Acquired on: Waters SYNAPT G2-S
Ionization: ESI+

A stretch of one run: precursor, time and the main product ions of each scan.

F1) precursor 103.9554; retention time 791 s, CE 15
51.0500=27
60.0657=31
74.0125=27
74.8730=59
74.9307=53
91.0521=27
94.0837=100
94.8690=49

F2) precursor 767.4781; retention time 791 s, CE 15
122.9253=63
464.4807=37
554.1373=57
570.3397=56
580.3610=100
599.8088=52
630.6771=36
633.1690=40
650.8045=38
732.4836=35

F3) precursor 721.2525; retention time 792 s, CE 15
106.9493=29
456.2906=34
459.2873=41
480.2981=41
556.8537=100
572.3592=69
609.9514=32
673.5905=39
689.9311=29
695.4211=34

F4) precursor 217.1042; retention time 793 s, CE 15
119.0751=43
129.0721=41
134.0957=32
136.0225=100
163.0785=36
176.0807=27
176.1076=88
178.1389=46
191.0871=32
200.1174=48

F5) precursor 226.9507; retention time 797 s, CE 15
107.0718=41
120.0831=33
130.9483=37
131.0621=32
142.0543=37
144.0790=33
148.0876=100
149.0830=64
205.2309=43
214.2218=36

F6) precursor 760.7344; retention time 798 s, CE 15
184.0706=48
421.0025=43
517.3234=33
595.4116=28
690.4286=100
691.2297=32
704.2038=43
747.7841=40
754.6478=41
755.7033=39

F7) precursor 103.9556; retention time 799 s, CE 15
72.9596=78
73.8969=44
76.9383=100
76.9795=50
92.0949=59
97.0398=78
97.8878=97
100.9484=44

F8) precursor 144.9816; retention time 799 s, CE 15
62.9284=21
91.0559=36
103.9512=17
103.9571=100
105.9488=19
105.9527=35
142.0667=18

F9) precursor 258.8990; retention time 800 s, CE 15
143.9267=50
158.0689=43
162.0857=45
162.1003=50
176.1300=70
213.1138=48
217.1478=59
221.0152=57
224.7603=100
240.1061=64

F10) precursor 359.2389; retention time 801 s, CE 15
151.9590=5
158.9656=4
223.0718=3
268.2592=4
271.2687=4
304.3409=3
333.1858=5
339.7101=17
350.9706=5
359.2384=100

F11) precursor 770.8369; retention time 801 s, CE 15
158.9662=56
226.9457=56
226.9514=100
388.7308=89
584.6097=54
702.5654=99
755.5735=99
755.9750=88
756.7234=95
757.0676=74

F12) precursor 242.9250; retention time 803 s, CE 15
61.0453=58
65.9069=49
80.0596=64
110.8556=54
110.9457=51
128.9101=50
158.0535=100
187.0885=74
205.2254=50
230.2363=54

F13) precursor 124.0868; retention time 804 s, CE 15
96.0538=47
106.0657=56
109.0768=37
124.0844=100

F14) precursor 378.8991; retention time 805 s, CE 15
90.9750=57
124.0608=100
124.0831=59
167.1195=51
174.9379=59
192.1282=84
213.0213=75
254.1401=73
256.1537=70
279.1427=46

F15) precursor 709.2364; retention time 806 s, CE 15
498.7939=91
604.1882=67
614.3787=69
638.2100=95
663.1941=63
700.8261=78
702.1030=96
704.6284=62
706.3758=64
709.2443=100

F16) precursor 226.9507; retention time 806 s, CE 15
120.0805=31
131.0609=25
144.9978=26
145.0739=36
148.0838=23
156.0685=37
173.0649=36
189.1125=100
198.1133=24
200.1055=29

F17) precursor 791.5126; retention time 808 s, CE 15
59.0339=91
136.0593=74
157.8956=45
171.1774=42
634.5131=48
659.9226=48
718.5494=100
741.3492=38
755.7333=42
776.3890=47

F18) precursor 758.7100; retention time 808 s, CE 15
86.0969=40
184.0739=100
232.8924=42
585.4951=40
674.7593=50
686.9787=50
709.9731=88
717.7310=49
739.8654=39
757.0800=36

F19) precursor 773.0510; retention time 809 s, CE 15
184.0741=46
214.9157=43
562.5733=100
568.4760=63
638.3909=41
669.8474=80
743.4874=52
745.1343=48
763.1538=49
764.2435=40

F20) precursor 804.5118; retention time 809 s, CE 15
436.7752=100
726.4097=56
733.5423=74
751.4498=44
758.5801=87
758.9418=44
765.2188=49
792.2809=81
798.9443=71
801.4348=61

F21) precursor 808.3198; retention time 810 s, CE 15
526.7578=73
540.9196=66
549.6600=69
604.2206=70
665.4530=63
748.5917=89
784.5931=100
786.3000=62
787.1429=66
798.0671=66

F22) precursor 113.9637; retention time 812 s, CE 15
54.3376=24
60.8495=36
72.3797=100
90.1462=26
99.0721=24

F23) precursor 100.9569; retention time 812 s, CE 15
53.5926=56
70.3161=100

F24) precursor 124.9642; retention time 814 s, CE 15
99.9485=71
107.0604=100

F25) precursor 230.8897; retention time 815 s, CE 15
93.9742=24
125.9111=18
131.9306=15
132.9044=100
148.9096=19
154.1964=17
156.8947=16
156.9048=20
166.9358=27
194.0966=15

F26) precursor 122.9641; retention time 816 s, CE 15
77.9967=26
80.9398=23
81.9340=31
82.9970=100
85.8935=23
106.9664=46
108.8658=25
108.9088=23
109.1099=23
110.0177=23

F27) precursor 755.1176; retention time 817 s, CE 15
110.0718=11
236.7663=100
516.6832=13
553.0850=10
566.2909=12
686.5873=16
734.7275=12
736.2941=18
741.6799=12
748.0333=22

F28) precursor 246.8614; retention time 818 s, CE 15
132.9033=62
144.9177=25
149.9035=34
149.9084=50
150.9092=20
150.9140=41
165.8690=20
167.9149=100
190.9313=45
238.8616=32

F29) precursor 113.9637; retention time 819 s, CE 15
62.0218=75
73.9051=75
78.0600=55
82.0670=42
96.0018=100

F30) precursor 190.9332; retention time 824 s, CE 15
70.9413=34
106.1079=17
132.9040=100
133.9088=22
133.9231=21
135.0034=19
135.0419=48
149.9098=18
163.9617=17
175.8156=32

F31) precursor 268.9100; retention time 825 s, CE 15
95.0476=23
132.9038=100
153.8635=27
160.8839=31
167.8729=76
169.8691=44
180.9173=37
186.8989=23
187.8785=59
229.8917=32

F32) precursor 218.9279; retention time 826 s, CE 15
72.9381=83
121.9476=78
122.9483=40
129.0645=54
130.9683=50
132.9014=74
132.9539=69
149.9249=47
176.0739=100
217.0887=79

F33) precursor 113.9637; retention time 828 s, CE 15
54.9149=100
65.0978=64
86.0398=55
86.0660=43
94.0821=33

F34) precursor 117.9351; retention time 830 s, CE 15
87.2905=100
90.0321=6

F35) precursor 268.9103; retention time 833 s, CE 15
128.8758=53
130.0779=50
132.9033=65
144.8704=59
160.8583=83
172.8633=50
180.8916=74
186.8729=100
199.9242=60
227.8863=71

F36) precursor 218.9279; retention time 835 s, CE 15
133.9133=42
135.9224=42
136.0184=25
143.0748=100
151.9261=41
159.8764=33
173.9402=53
178.0351=52
207.1170=28
217.0948=43

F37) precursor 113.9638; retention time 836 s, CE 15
57.9230=63
63.9066=56
81.1035=100
85.9913=82
92.9796=49
108.0738=38
109.1190=77

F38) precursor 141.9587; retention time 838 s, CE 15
135.7663=100

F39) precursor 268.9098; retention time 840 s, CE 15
93.9727=100
156.1853=17
167.9152=9
179.8537=23
181.9070=11
189.9017=10
192.8708=19
192.9109=16
203.8296=15
210.8814=24

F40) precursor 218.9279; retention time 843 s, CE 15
128.0610=45
132.0558=67
133.9114=100
136.9341=63
140.9574=33
143.8587=57
150.9138=47
178.0807=29
189.9464=36
199.9296=51

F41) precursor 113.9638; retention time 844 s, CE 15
62.0182=43
70.9611=100
71.9471=91
75.0275=33
94.9157=43
96.8838=43
107.9320=31

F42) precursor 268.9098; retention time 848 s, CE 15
97.9684=43
151.8773=64
169.9168=56
188.8787=44
192.8693=100
208.9036=49
210.8769=60
234.8615=40
251.9069=46
264.7982=76

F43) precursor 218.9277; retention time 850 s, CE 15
77.0417=28
95.9365=27
115.9672=40
132.9064=48
136.9065=51
138.9607=100
151.9221=98
169.9344=41
175.9088=55
179.9291=48

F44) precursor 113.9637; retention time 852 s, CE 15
54.9103=88
64.8914=96
78.8808=100
83.0914=92
89.0937=60
104.0728=56

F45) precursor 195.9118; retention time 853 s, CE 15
60.9863=26
70.9426=43
72.9371=36
74.0953=49
114.9644=39
120.9545=100
134.9602=31
150.9152=30

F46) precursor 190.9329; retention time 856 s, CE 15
118.9362=24
119.9516=36
127.8625=34
132.9016=100
132.9084=26
134.8935=23
150.9134=40
151.9128=27
157.9639=28
168.9240=46

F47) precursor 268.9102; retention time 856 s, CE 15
132.9017=43
150.9136=52
168.8785=38
187.0217=48
190.8798=57
192.8706=46
202.8931=37
210.8810=100
228.8945=34
244.9224=33

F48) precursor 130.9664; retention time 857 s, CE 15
118.8873=100

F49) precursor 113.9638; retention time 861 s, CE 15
95.0530=100
98.0951=100

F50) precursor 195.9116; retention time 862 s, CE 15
72.9353=60
113.9632=100
114.9293=42
114.9738=65
120.9537=38
135.9433=40
138.0656=48
166.0644=59

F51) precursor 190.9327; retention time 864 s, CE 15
69.9594=54
92.0150=35
98.0061=56
107.0459=38
116.8861=47
132.9040=100
150.9160=53
168.9235=36
180.2092=68
184.8439=66

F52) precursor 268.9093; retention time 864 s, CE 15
154.8944=26
155.8624=31
160.9780=75
167.8696=25
187.0768=26
192.8707=98
210.8825=100
256.9877=26
265.7849=32
267.0945=28

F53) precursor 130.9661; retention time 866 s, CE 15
72.9391=100

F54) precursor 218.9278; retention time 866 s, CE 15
72.9390=24
130.8958=26
132.9020=100
133.9117=53
136.9305=38
151.9197=29
160.9082=27
187.9251=25
205.0982=40
207.0257=25

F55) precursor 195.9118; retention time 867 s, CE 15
89.8600=59
96.9629=55
117.9337=60
125.9006=57
138.9500=55
142.8935=59
156.9730=94
166.8352=100
175.8761=53
179.9609=60

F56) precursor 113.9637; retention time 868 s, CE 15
59.5736=57
102.8086=67
110.6861=100

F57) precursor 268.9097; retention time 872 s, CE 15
132.9023=79
139.8612=44
141.8911=42
147.8489=51
148.9243=100
176.2248=86
183.8905=44
205.8892=44
209.9351=47
210.8801=77

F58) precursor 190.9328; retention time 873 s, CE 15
56.9424=19
95.9682=19
108.0572=30
122.9705=27
132.9045=100
135.0424=59
138.9418=17
154.9380=28
168.9238=29
171.8757=15

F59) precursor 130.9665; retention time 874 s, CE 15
89.9387=100

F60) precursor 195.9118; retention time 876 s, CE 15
82.9890=100
87.1154=37
100.8845=62
118.9193=70
120.9522=53
132.8648=47
138.9641=43
170.0685=57
174.9187=91
188.9005=58

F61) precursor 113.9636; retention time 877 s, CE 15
59.2324=66
75.5111=66
80.8417=100

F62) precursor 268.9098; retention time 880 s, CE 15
72.9390=50
85.0834=62
128.8756=44
149.9056=54
172.8694=42
192.8726=79
209.8745=49
210.8792=100
217.0143=40
242.2471=40

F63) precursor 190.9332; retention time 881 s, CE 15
91.0531=16
96.9602=14
107.0473=21
110.1006=16
129.9843=11
132.8333=12
132.9042=100
133.9015=17
135.0445=13
168.9218=23

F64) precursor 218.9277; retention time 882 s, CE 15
128.8705=66
132.9007=98
132.9063=95
143.0728=26
150.9165=77
151.0087=35
151.9172=73
151.9220=100
178.1797=54
181.0546=36

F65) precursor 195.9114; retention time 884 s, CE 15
66.9314=51
69.0835=28
87.9476=32
117.9351=29
132.9050=47
134.8931=30
138.9508=35
139.1716=56
155.1101=100
174.7857=35

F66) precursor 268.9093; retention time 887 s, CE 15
132.9054=79
133.9135=40
154.9281=39
155.8602=72
185.7877=52
192.8723=41
195.8686=40
210.8812=100
233.8551=39
260.7385=49

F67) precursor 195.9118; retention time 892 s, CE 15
67.9342=55
84.0284=63
128.9700=55
138.9526=57
141.8511=84
151.0588=57
156.9593=100
165.1095=65
168.9495=61
177.9018=98

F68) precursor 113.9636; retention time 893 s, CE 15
60.7645=79
63.6980=75
73.0101=92
98.9609=100

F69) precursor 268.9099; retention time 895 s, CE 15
72.9372=29
97.9354=24
132.9064=36
135.0545=24
197.9083=35
200.8562=25
208.9451=26
209.8736=34
210.8789=100
210.8855=81

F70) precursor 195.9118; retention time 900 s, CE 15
75.0692=54
104.9493=54
110.0732=65
119.0470=46
149.9077=94
156.0309=52
161.8611=52
168.0076=100
174.8782=48
187.1821=54
